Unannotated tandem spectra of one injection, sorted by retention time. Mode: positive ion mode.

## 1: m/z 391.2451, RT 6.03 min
# big peaks, > 20 %
391.2452

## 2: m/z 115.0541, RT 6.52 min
# big peaks, > 20 %
74.9377,115.0541,92.9480
# mid-size peaks, 5–20 %
72.9373,57.9352,90.9475
# small peaks, ≤ 5 %
55.0547,110.9585,73.9302,73.9378,71.0294,73.0649,69.0702,56.9652

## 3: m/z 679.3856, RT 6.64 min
# big peaks, > 20 %
184.0730,335.1658
# mid-size peaks, 5–20 %
86.0964,371.1518,353.1423
# small peaks, ≤ 5 %
185.0766,205.0169,281.0831,124.9999,187.0067,370.1619,60.0813,199.0260,542.7512

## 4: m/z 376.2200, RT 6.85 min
# big peaks, > 20 %
353.1999,335.1891
# mid-size peaks, 5–20 %
371.2099
# small peaks, ≤ 5 %
354.2039,55.0547,67.0544,336.1930,337.2186,214.9234

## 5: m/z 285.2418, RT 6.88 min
# big peaks, > 20 %
285.2459,57.0703,85.1011,71.0858,95.0854,81.0700,57.0339,67.0544,109.1010,131.0853,145.1010,97.1012,171.1170
# mid-size peaks, 5–20 %
83.0860

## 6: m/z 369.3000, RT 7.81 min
# big peaks, > 20 %
369.2966
# small peaks, ≤ 5 %
60.0447,69.0701,97.1011,95.0852,83.0854,93.9057,69.9607

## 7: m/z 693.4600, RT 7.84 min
# big peaks, > 20 %
337.1668,189.0054
# mid-size peaks, 5–20 %
263.1248,225.0419,413.2181,184.0734,221.1149,185.0091,174.9897,229.0365,195.0682,191.1046

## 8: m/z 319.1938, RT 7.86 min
# big peaks, > 20 %
319.1931
# mid-size peaks, 5–20 %
107.0855,56.9651,279.2308,67.0546,121.1019,135.1170
# small peaks, ≤ 5 %
91.0545,81.0694,219.1044,70.9385

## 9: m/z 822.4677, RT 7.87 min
# big peaks, > 20 %
327.2264,184.0730,88.9973
# mid-size peaks, 5–20 %
62.9820,430.1744,162.9068,822.4580
# small peaks, ≤ 5 %
86.0964,376.3031,160.0127,184.0485,80.0423,64.0464,96.9987

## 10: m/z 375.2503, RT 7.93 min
# big peaks, > 20 %
335.1663,334.1656,333.2393,333.1475,375.2518
# mid-size peaks, 5–20 %
357.2403,334.2438
# small peaks, ≤ 5 %
275.0718,90.9476,277.0883,72.9371,55.9347,237.0573,71.9297

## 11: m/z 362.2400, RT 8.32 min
# big peaks, > 20 %
339.2201,321.2093
# mid-size peaks, 5–20 %
63.3744,157.3582,70.7319,67.2758,64.5433

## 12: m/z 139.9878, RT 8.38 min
# big peaks, > 20 %
116.9718
# mid-size peaks, 5–20 %
57.9352,74.0966,98.9612
# small peaks, ≤ 5 %
139.9877,72.9373

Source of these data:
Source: Mus musculus
MS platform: Q Exactive
Sample: extract: methanol-water (1:1); method: C18 reverse phase, positive ESI, Q Exactive; material: kidney; sex: female
Project: ABX 3D Mouse Plates 17-21
Repository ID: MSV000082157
